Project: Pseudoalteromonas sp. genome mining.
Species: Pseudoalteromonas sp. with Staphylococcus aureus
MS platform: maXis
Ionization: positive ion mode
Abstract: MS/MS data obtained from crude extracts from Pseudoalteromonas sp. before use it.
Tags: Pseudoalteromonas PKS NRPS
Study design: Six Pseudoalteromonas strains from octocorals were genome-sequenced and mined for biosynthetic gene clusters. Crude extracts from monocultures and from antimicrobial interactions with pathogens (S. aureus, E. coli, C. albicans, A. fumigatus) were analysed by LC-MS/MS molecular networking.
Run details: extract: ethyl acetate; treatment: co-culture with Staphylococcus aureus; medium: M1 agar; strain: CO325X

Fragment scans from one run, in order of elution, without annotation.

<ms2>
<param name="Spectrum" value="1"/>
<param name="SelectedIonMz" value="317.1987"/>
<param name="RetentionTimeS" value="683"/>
<mass_to_charge>315.2517 122.0427 163.1395 108.9439 106.0805 263.2067 193.1989 109.1009 208.0288 309.0207 244.0982 281.1938 149.0587 309.3222 257.0694 108.0921 123.0817 113.0207 188.1153 227.0171 304.0214 174.1278 191.9997 183.1081 224.9733 257.1956 188.0715 218.0928</mass_to_charge>
<ab>999 902 893 877 869 861 829 804 780 772 763 763 707 674 650 642 633 625 617 609 609 593 593 585 585 561 552 552</ab>
</ms2>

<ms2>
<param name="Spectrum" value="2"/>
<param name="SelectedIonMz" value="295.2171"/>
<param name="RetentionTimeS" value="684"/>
<mass_to_charge>277.2131 151.1128 95.0473 105.0681 107.0839 165.1264 109.0987 249.1562 131.0798 119.0822 179.1421 95.0851 109.0626 231.2111 152.1119 149.1288 249.2159 175.1110 133.0997 128.0608 162.1350 149.0202 157.1018 179.0829 161.1281 135.0774 265.0181 147.1160</mass_to_charge>
<ab>999 792 519 493 368 268 259 253 242 241 240 229 189 189 181 180 157 145 142 137 132 132 129 129 126 123 122 120</ab>
</ms2>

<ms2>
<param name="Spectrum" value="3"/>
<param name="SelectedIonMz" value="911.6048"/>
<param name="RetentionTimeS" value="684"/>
<mass_to_charge>909.6052 117.0895 233.1704 175.1325 908.4845 908.6693 146.0909 909.4890 176.1351</mass_to_charge>
<ab>999 846 425 321 307 230 205 203 197</ab>
</ms2>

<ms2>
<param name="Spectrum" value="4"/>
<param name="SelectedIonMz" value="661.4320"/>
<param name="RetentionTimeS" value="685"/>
<mass_to_charge>227.1990 343.2227 659.4614 335.2218 228.2042 319.2247 177.1096 133.0822 659.4080 136.0620 341.2090 117.0895 365.2317 517.2841 315.1895 367.2506 327.2423 363.2476 339.2061 365.2891 366.2615 363.1938 171.1181 659.3472 195.0974 121.1020 353.1973 305.2416</mass_to_charge>
<ab>999 226 219 179 170 167 166 160 156 150 150 143 133 130 123 122 119 117 108 104 98 96 92 92 91 87 86 84</ab>
</ms2>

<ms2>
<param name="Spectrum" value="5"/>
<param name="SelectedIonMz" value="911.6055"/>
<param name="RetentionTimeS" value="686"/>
<mass_to_charge>909.6080 908.4861 909.4993 117.0885 175.1314 908.6702 908.5961 169.0735 909.6932 233.1774 809.4749 808.4576 679.4593 892.5571 315.1889 234.1692 891.5785 115.0727 554.1560 810.5217 908.7880 863.3949 136.0610 760.5152 182.0391 247.0913 415.2821 439.1667</mass_to_charge>
<ab>999 521 430 155 131 130 121 114 111 95 88 84 79 78 78 72 72 71 62 59 59 58 58 58 57 56 55 52</ab>
</ms2>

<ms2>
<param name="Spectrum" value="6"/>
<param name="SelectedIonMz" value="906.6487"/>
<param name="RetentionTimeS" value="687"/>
<mass_to_charge>117.0875 175.1292 903.5565 904.5870 115.0729 233.1740 176.1339 554.1652 293.9831 118.0913 603.3391 809.4783 146.1024 157.1170 890.4652 367.2659 349.2518 892.5648 321.2336 164.1125 131.0863 408.1646 808.4736 357.0703 587.5362 614.2225 785.4720 587.4666</mass_to_charge>
<ab>999 709 572 459 394 333 213 206 172 160 145 144 142 141 137 136 133 133 128 127 126 126 125 123 123 121 120 116</ab>
</ms2>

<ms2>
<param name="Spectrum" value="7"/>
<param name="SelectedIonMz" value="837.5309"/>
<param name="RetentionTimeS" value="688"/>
<mass_to_charge>583.2714 835.5417 319.2207 584.2766 312.9871 835.4233 330.9911 197.0773 101.0595 331.9922 157.1364 314.9756 585.2806 566.2820 586.2765 834.0463 328.9891 447.3002 564.3391 233.1705 355.0659 487.3017 469.2530 175.1114 332.9946 329.9792 307.2551 98.1024</mass_to_charge>
<ab>999 955 871 861 837 797 780 753 658 628 567 550 530 496 486 466 452 452 452 449 446 442 429 409 409 405 398 392</ab>
</ms2>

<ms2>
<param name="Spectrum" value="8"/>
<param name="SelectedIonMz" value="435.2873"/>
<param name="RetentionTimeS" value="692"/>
<mass_to_charge>181.0736 182.0773 199.0849 435.2935</mass_to_charge>
<ab>999 115 114 43</ab>
</ms2>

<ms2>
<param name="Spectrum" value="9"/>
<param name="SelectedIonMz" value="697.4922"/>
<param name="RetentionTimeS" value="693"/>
<mass_to_charge>157.1195 115.0727 99.0806 117.0886 215.1618 694.4716 694.4141 177.1120 133.0868 144.0748 679.4711 425.2090 399.2038 695.4892 97.0629 233.1764 521.3004 695.1748 159.1362 212.1309 199.1036 190.1149 319.2245 172.1057 401.2389 427.3070 202.7824 210.0107</mass_to_charge>
<ab>999 633 281 256 190 190 145 142 120 116 109 109 108 105 97 89 89 89 85 77 74 72 70 69 69 69 68 67</ab>
</ms2>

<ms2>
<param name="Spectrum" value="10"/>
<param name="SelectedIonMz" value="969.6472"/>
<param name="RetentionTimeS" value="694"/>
<mass_to_charge>117.0900 175.1312 233.1762 965.7170 967.6675 173.1154 966.7455 176.1367 966.6154 967.7333 321.2373 965.5935 221.1252 208.1108 115.0726</mass_to_charge>
<ab>999 847 820 719 698 426 366 267 265 210 194 194 192 191 177</ab>
</ms2>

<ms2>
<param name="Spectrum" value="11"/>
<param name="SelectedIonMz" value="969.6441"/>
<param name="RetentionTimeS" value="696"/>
<mass_to_charge>967.6463 965.7120 117.0887 175.1300 233.1720 176.1356 966.7161 118.0868 234.1769 966.5900 349.2503 339.2496 309.1347 673.3444 966.5260 215.1647 115.0734 239.2437</mass_to_charge>
<ab>999 726 709 653 602 333 310 263 233 216 193 166 164 162 155 148 141 138</ab>
</ms2>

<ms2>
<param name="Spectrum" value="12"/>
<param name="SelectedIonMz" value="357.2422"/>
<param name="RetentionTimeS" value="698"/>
<mass_to_charge>339.2410 136.1103 246.1846 210.2206 340.2470 207.1946 311.2516 355.2738 176.1086 247.1862 133.0642 264.1908 110.0940 113.0425 241.1281 150.1256 190.1212 162.0932 99.0271 103.0187 227.1194 321.2350 310.2247 122.0922 208.2036 211.2187 129.0708 105.0398</mass_to_charge>
<ab>999 453 253 219 212 202 124 101 94 90 87 74 70 65 63 62 59 57 55 54 54 52 51 51 50 49 49 43</ab>
</ms2>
